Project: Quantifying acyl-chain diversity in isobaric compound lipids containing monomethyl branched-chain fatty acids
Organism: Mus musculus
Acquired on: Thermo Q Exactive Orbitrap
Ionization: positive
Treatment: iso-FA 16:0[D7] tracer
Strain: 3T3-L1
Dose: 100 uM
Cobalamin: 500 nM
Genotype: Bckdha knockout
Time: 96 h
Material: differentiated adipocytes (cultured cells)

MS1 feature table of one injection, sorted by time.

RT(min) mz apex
20.72 750.5402 7.0e5
20.73 650.5351 7.5e5
20.73 821.6740 4.4e5
20.75 758.2212 3.2e6
20.75 774.5403 2.8e6
20.75 740.5587 7.5e5
20.75 853.6779 3.4e5
20.75 796.5228 3.2e5
20.76 778.5742 3.4e6
20.76 815.6337 2.2e6
20.77 784.5823 2.8e6
20.77 800.5552 6.1e5
20.77 1562.1472 4.0e5
20.79 1550.2106 7.2e5
20.79 1540.1651 5.8e5
20.79 822.7516 5.0e5
20.79 820.7362 3.7e5
20.80 826.5707 1.5e6
20.80 811.0977 6.0e5
20.80 705.5582 5.0e5
20.80 878.5862 4.5e5
20.80 864.6479 3.9e5
20.82 785.6531 3.2e6
20.82 1576.2241 2.6e6
20.82 797.6234 8.3e5
20.82 1598.2072 4.1e5
20.82 807.6339 4.1e5
20.83 634.5395 1.4e6
20.83 563.4641 6.7e5
20.83 727.5980 6.2e5
20.83 822.6346 6.0e5
20.83 523.4714 5.0e5
20.83 789.6791 4.6e5
20.83 826.6292 3.3e5
20.85 660.5551 1.9e6
20.85 617.5841 7.1e5
20.85 563.6234 5.6e5
20.85 612.5198 5.5e5
20.85 639.4945 5.4e5
20.85 285.2417 4.9e5
